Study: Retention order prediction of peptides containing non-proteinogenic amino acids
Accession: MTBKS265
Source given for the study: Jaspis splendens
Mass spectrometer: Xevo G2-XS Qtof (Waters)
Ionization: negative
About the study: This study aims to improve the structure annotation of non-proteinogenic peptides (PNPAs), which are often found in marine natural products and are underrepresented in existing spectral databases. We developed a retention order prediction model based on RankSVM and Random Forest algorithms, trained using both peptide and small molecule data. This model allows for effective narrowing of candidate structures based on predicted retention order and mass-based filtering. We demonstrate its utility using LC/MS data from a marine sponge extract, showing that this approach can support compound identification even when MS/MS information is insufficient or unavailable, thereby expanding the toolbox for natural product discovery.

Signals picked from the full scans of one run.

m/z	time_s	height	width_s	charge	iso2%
187.135	381	3.4e2	1	-	-
116.932	382	5.5e2	1	-	-
116.924	382	3.7e2	2	-	-
253.049	383	4.4e2	2	-	-
253.053	383	4.8e2	1	-	-
187.133	383	3.2e2	1	-	-
265.148	384	3.3e2	2	-	-
299.019	384	4.1e2	0	-	-
265.144	384	2.7e2	2	-	-
253.055	384	3.8e2	1	-	-
187.134	385	2.9e2	1	-	-
302.042	385	2.7e2	1	-	-
681.116	385	3.0e2	3	-	-
209.091	387	3.4e2	1	-	-
187.136	387	4.9e2	1	-	-
297.160	387	3.5e2	1	-	-
467.067	387	3.9e2	1	-	-
295.061	387	5.6e2	1	-	-
253.048	387	4.5e2	1	-	-
325.185	388	2.7e2	1	-	-
300.028	388	2.7e2	2	-	-
281.089	388	4.8e2	1	-	-
467.059	388	4.4e2	2	-	-
253.052	388	4.9e2	4	-	-
116.925	388	4.1e2	1	-	-
295.064	389	5.2e2	1	-	-
299.019	389	5.9e2	1	-	-
467.060	389	3.3e2	1	-	-
297.152	389	2.7e2	1	-	-
256.074	390	3.8e2	1	-	-
253.051	390	2.8e2	1	-	-
256.066	391	3.8e2	1	-	-
187.138	391	3.2e2	0	-	-
663.090	391	3.0e2	1	-	-
299.024	391	5.2e2	2	-	-
256.070	392	6.7e2	1	-	-
187.139	392	3.1e2	1	-	-
253.047	392	4.0e2	2	-	-
663.092	392	3.3e2	0	-	-
100.937	393	2.6e2	1	-	-
663.102	393	3.5e2	1	-	-
256.072	393	3.2e2	1	-	-
533.121	393	3.9e2	3	-	-
663.100	394	7.3e2	3	-	-
297.154	394	2.6e2	2	-	-
663.125	394	2.6e2	1	-	-
100.935	394	2.7e2	1	-	-
317.030	395	2.8e2	1	-	-
253.051	395	3.9e2	3	-	-
187.131	395	3.0e2	1	-	-
297.166	396	2.7e2	1	-	-
664.105	396	2.8e2	1	-	-
282.083	396	3.2e2	1	-	-
358.991	396	2.8e2	1	-	-
808.857	396	2.7e2	1	-	-
299.027	397	4.5e2	0	-	-
255.064	397	2.8e2	1	-	-
187.135	397	3.6e2	2	-	-
281.094	397	3.9e2	1	-	-
299.020	398	4.9e2	1	-	-
299.019	399	3.3e2	2	-	-
297.155	399	2.8e2	1	-	-
620.066	399	3.3e2	1	-	-
534.134	400	3.0e2	3	-	-
253.051	401	3.9e2	2	-	-
187.141	401	2.6e2	1	-	-
620.089	401	7.1e2	1	-	-
229.147	401	6.0e2	3	-	-
100.932	402	3.1e2	2	-	-
299.035	402	2.9e2	1	-	-
601.072	403	3.1e2	1	-	-
187.135	404	3.5e2	6	-	-
116.934	405	3.8e2	2	-	-
191.074	405	3.0e2	2	-	-
187.132	405	3.2e2	4	-	-
720.014	407	4.4e2	2	-	-
301.023	407	4.0e2	1	-	-
841.123	407	3.3e2	2	-	-
719.986	407	3.1e2	1	-	-
901.089	407	3.2e2	3	-	-
720.000	408	4.1e2	2	-	-
721.013	408	2.7e2	2	-	-
700.981	408	2.8e2	0	-	-
100.934	408	2.8e2	1	-	-
747.004	409	2.8e2	0	-	-
301.049	411	4.2e2	1	-	-
116.932	411	7.0e2	1	-	-
100.933	412	3.1e2	2	-	-
253.054	412	3.8e2	1	-	-
302.038	413	2.9e2	1	-	-
602.067	413	4.3e2	2	-	-
300.021	414	3.9e2	1	-	-
116.934	414	6.8e2	1	-	-
201.151	414	3.0e2	1	-	-
373.055	415	2.6e2	1	-	-
299.039	415	2.6e2	1	-	-
425.055	415	3.7e2	1	-	-
373.043	415	2.6e2	1	-	-
373.055	416	2.6e2	0	-	-
425.062	416	2.8e2	1	-	-
373.051	417	3.3e2	1	-	-
253.052	417	3.1e2	2	-	-
100.935	417	4.3e2	1	-	-
425.047	417	2.9e2	1	-	-
487.019	417	5.6e2	1	1	-
301.038	418	7.2e2	1	-	-
601.056	418	6.1e2	1	-	-
776.186	418	4.0e2	2	-	-
300.027	419	2.7e2	1	-	-
775.179	419	6.6e2	1	-	-
487.013	419	4.6e2	2	-	-
488.028	419	2.6e2	1	-	-
775.167	419	3.5e2	1	-	-
253.052	420	2.9e2	2	-	-
299.019	420	7.1e2	2	-	-
677.112	420	4.8e2	1	-	-
389.114	420	2.6e2	1	-	-
116.926	421	7.3e2	1	-	-
301.041	421	6.8e2	1	-	-
187.137	421	3.4e2	1	-	-
301.033	422	5.3e2	4	-	-
299.017	422	6.3e2	1	1	-
301.037	422	7.0e2	1	-	-
253.056	422	4.2e2	1	-	-
187.134	422	2.9e2	1	-	-
301.041	423	6.5e2	1	-	-
187.138	423	2.9e2	1	-	-
116.926	423	7.4e2	1	-	-
301.049	424	3.6e2	1	-	-
601.065	424	3.7e2	1	-	-
253.054	424	3.4e2	1	-	-
116.936	424	3.6e2	1	-	-
299.021	424	6.5e2	1	-	-
301.054	425	2.9e2	1	-	-
253.048	425	2.8e2	3	-	-
301.048	426	2.7e2	2	-	-
201.153	426	3.2e2	1	-	-
299.019	427	4.1e2	3	-	-
100.932	427	2.8e2	1	-	-
201.153	428	3.5e2	1	-	-
253.054	428	3.2e2	1	-	-
201.148	428	2.9e2	2	-	-
301.036	429	7.3e2	2	-	-
299.020	429	4.5e2	1	-	-
100.936	430	5.5e2	1	-	-
297.149	430	2.7e2	1	-	-
592.094	432	3.1e2	1	-	-
301.034	432	5.4e2	1	-	-
299.019	432	4.8e2	1	-	-
117.930	432	2.9e2	0	-	-
591.088	432	4.1e2	2	1	-
240.063	432	2.8e2	1	-	-
100.932	432	3.3e2	2	-	-
591.068	433	4.6e2	2	-	-
297.158	433	3.2e2	2	-	-
239.062	433	5.1e2	1	-	-
301.031	433	5.0e2	1	1	-
253.050	433	3.4e2	1	-	-
591.083	434	2.9e2	1	-	-
116.938	435	3.4e2	0	-	-
100.934	435	3.4e2	1	-	-
201.151	436	3.9e2	6	-	-
301.040	436	6.2e2	1	1	-
299.022	436	3.8e2	2	-	-
100.937	436	3.1e2	2	-	-
100.931	436	4.0e2	2	-	-
201.148	439	4.2e2	1	-	-
253.051	439	3.8e2	1	-	-
299.017	439	3.4e2	1	1	-
301.040	440	5.0e2	1	-	-
227.164	440	2.7e2	1	-	-
297.156	441	2.9e2	2	-	-
201.152	441	4.7e2	1	-	-
281.095	441	7.5e2	1	-	-
282.089	441	5.4e2	1	-	-
253.055	441	3.7e2	1	-	-
373.044	442	2.6e2	0	-	-
201.150	442	3.3e2	1	-	-
373.052	442	2.7e2	2	-	-
301.038	442	6.6e2	2	-	-
297.156	443	3.0e2	1	-	-
116.933	443	6.7e2	1	-	-
325.183	444	2.6e2	0	-	-
201.150	445	4.2e2	2	-	-
297.154	445	3.3e2	1	-	-
301.037	446	5.0e2	2	-	-
301.049	446	4.0e2	2	-	-
368.012	446	3.2e2	1	-	-
357.972	446	3.1e2	1	-	-
809.112	446	4.7e2	1	-	-
301.033	447	5.7e2	3	-	-
100.933	447	7.2e2	4	-	-
607.026	447	2.8e2	2	-	-
868.135	447	4.1e2	1	-	-
650.002	447	5.5e2	1	1	-
320.989	447	5.3e2	1	-	-
242.076	447	3.8e2	1	-	-
201.148	447	3.8e2	1	-	-
301.039	447	6.6e2	1	-	-
811.141	447	3.9e2	2	-	-
605.019	447	3.6e2	1	-	-
341.009	447	3.5e2	2	-	-
295.004	447	2.7e2	1	-	-
120.061	447	2.6e2	1	-	-
269.050	448	5.3e2	1	-	-
820.166	448	3.3e2	1	-	-
340.017	448	7.2e2	1	-	-
1010.236	448	6.9e2	3	1	-
321.979	448	2.6e2	1	-	-
145.035	448	5.5e2	1	-	-
242.080	448	5.3e2	1	-	-
1015.262	448	4.2e2	2	1	-
294.997	448	3.6e2	1	-	-
624.079	448	3.5e2	1	-	-
579.077	448	3.3e2	1	-	-
651.002	448	3.2e2	1	-	-
133.032	448	5.4e2	2	-	-
201.152	448	3.9e2	2	-	-
621.076	448	2.8e2	0	-	-
311.171	448	2.8e2	1	-	-
301.026	448	4.2e2	1	-	-
479.154	448	5.7e2	1	-	-
1015.219	448	5.6e2	2	-	-
819.177	448	5.0e2	1	-	-
306.000	448	4.3e2	3	-	-
145.029	448	6.4e2	2	-	-
1011.232	448	6.3e2	1	-	-
269.045	449	5.7e2	2	-	-
868.139	449	5.5e2	2	-	-
299.024	449	4.5e2	1	-	-
120.054	449	7.4e2	2	-	-
869.141	449	5.2e2	0	-	-
239.351	449	4.6e2	2	-	-
773.157	449	4.1e2	1	-	-
94.039	449	3.4e2	3	-	-
620.081	449	3.0e2	1	-	-
321.991	449	4.8e2	1	-	-
201.148	449	4.1e2	1	-	-
624.064	449	3.2e2	1	-	-
819.143	449	6.4e2	1	-	-
477.140	449	4.1e2	1	-	-
145.026	449	3.8e2	1	-	-
340.024	449	3.9e2	1	-	-
299.018	449	3.9e2	1	-	-
1015.236	449	6.9e2	4	-	-
479.144	449	3.9e2	1	-	-
605.029	449	2.9e2	2	-	-
94.036	449	2.9e2	2	-	-
477.146	449	4.5e2	0	-	-
477.131	449	5.5e2	0	-	-
579.079	449	2.9e2	1	-	-
480.155	449	2.7e2	1	-	-
242.076	450	6.2e2	1	-	-
145.033	450	5.5e2	2	-	-
297.154	450	4.1e2	2	-	-
253.051	450	4.0e2	1	-	-
196.089	450	2.8e2	2	-	-
340.997	450	2.6e2	1	-	-
385.003	450	4.4e2	2	-	-
367.989	450	3.4e2	2	-	-
117.031	450	3.1e2	1	-	-
133.039	450	2.9e2	1	-	-
94.040	450	2.8e2	0	-	-
1010.222	450	3.6e2	2	-	-
811.120	450	6.7e2	3	1	-
242.081	450	4.7e2	1	-	-
145.029	450	4.5e2	1	-	-
317.029	450	3.1e2	1	-	-
477.138	450	5.1e2	1	-	-
341.007	450	3.4e2	2	-	-
373.051	450	2.6e2	1	-	-
819.141	450	4.4e2	2	-	-
477.127	450	4.0e2	1	-	-
320.976	450	2.6e2	1	-	-
242.083	450	3.7e2	1	-	-
321.005	450	3.6e2	1	-	-
117.930	451	3.2e2	1	-	-
624.088	451	2.7e2	1	-	-
385.010	451	3.4e2	1	-	-
133.027	451	2.7e2	1	-	-
368.007	451	6.4e2	1	-	-
121.027	451	2.8e2	1	-	-
301.042	451	7.4e2	1	-	-
604.006	451	4.3e2	1	-	-
809.133	452	3.5e2	1	-	-
367.999	452	2.8e2	0	-	-
604.017	452	2.8e2	1	-	-
253.055	452	3.9e2	1	-	-
100.934	453	6.4e2	1	-	-
338.998	453	3.5e2	1	-	-
253.052	454	3.1e2	2	-	-
301.032	454	4.2e2	1	-	-
100.935	455	5.7e2	0	-	-
301.038	455	4.6e2	1	-	-
253.047	457	2.7e2	1	-	-
240.072	457	5.4e2	1	-	-
253.053	457	2.6e2	1	-	-
100.937	457	4.0e2	1	-	-
325.185	457	2.7e2	0	-	-
311.171	457	2.6e2	1	-	-
240.081	458	6.8e2	1	-	-
325.192	458	2.6e2	1	-	-
339.203	458	2.6e2	1	-	-
100.934	459	4.5e2	3	-	-
101.938	459	2.8e2	1	-	-
240.076	460	4.5e2	3	-	-
311.171	460	3.2e2	2	-	-
240.081	460	3.6e2	1	-	-
240.070	461	4.5e2	1	-	-
116.935	461	4.4e2	1	-	-
325.189	461	3.3e2	1	-	-
253.052	461	2.7e2	2	-	-
301.043	461	3.0e2	1	-	-
325.188	462	2.8e2	1	-	-
100.931	462	3.4e2	1	-	-
240.075	463	3.7e2	1	-	-
100.935	463	3.6e2	2	-	-
301.033	463	5.6e2	1	-	-
325.183	463	3.6e2	2	-	-
311.173	463	2.6e2	1	-	-
201.151	464	2.7e2	1	-	-
253.052	465	3.4e2	1	-	-
215.164	465	3.2e2	0	-	-
294.177	465	3.9e2	2	-	-
221.162	465	2.6e2	0	-	-
325.182	465	3.2e2	1	-	-
221.153	466	3.5e2	2	-	-
294.171	466	3.2e2	1	-	-
201.151	466	3.7e2	2	1	-
311.171	466	3.1e2	1	-	-
301.036	466	5.3e2	2	-	-
294.185	466	4.5e2	1	-	-
100.932	467	5.5e2	1	-	-
311.166	467	2.6e2	1	-	-
325.193	471	3.1e2	1	-	-
301.035	471	5.2e2	2	-	-
257.181	471	3.2e2	1	-	-
325.182	471	2.9e2	4	-	-
117.929	472	2.8e2	1	-	-
325.184	472	3.6e2	1	-	-
215.165	472	4.5e2	1	-	-
100.933	472	4.2e2	1	-	-
301.032	473	5.9e2	1	-	-
239.084	473	5.4e2	1	-	-
216.854	474	2.8e2	1	-	-
215.161	474	2.9e2	1	-	-
325.190	474	4.1e2	1	-	-
215.167	474	3.4e2	1	-	-
239.082	474	4.4e2	1	-	-
325.184	475	4.0e2	1	-	-
100.932	475	5.3e2	1	-	-
339.202	475	2.7e2	1	-	-
215.165	476	3.0e2	1	-	-
301.047	476	3.0e2	1	-	-
301.031	477	3.9e2	1	-	-
215.168	477	3.9e2	1	-	-
301.044	478	3.9e2	1	-	-
311.170	478	2.7e2	2	-	-
374.252	478	3.6e2	2	-	-
374.244	478	5.0e2	1	-	-
240.077	479	5.4e2	1	-	-
301.040	479	5.1e2	4	-	-
240.071	479	3.3e2	1	-	-
215.169	479	3.0e2	1	-	-
420.256	480	3.6e2	2	-	-
325.190	480	4.5e2	1	-	-
374.249	480	5.0e2	1	-	-
374.239	480	2.9e2	1	-	-
301.035	480	5.1e2	2	-	-
374.256	481	2.6e2	0	-	-
325.184	481	4.6e2	1	-	-
100.933	481	4.4e2	1	-	-
215.166	482	3.5e2	1	-	-
522.124	482	2.7e2	1	-	-
240.076	483	3.7e2	2	-	-
213.148	483	2.7e2	1	-	-
100.935	483	5.9e2	2	-	-
253.052	483	2.9e2	1	-	-
301.045	484	3.1e2	1	-	-
301.036	484	5.0e2	5	-	-
325.190	484	4.1e2	1	-	-
311.166	485	3.6e2	1	-	-
311.161	485	2.8e2	1	-	-
253.057	486	2.7e2	1	-	-
239.080	486	4.9e2	1	-	-
301.043	486	3.4e2	1	-	-
100.933	486	5.3e2	2	1	-
521.132	486	3.5e2	2	-	-
325.182	487	3.1e2	1	-	-
239.068	487	3.7e2	1	-	-
325.194	487	3.4e2	1	-	-
301.038	487	5.0e2	2	-	-
311.174	487	4.6e2	2	-	-
311.169	488	4.3e2	1	-	-
117.931	488	2.7e2	2	-	-
521.131	488	3.2e2	0	-	-
215.165	488	3.1e2	2	-	-
239.072	488	5.3e2	3	-	-
215.166	489	3.5e2	1	-	-
100.930	489	2.6e2	1	-	-
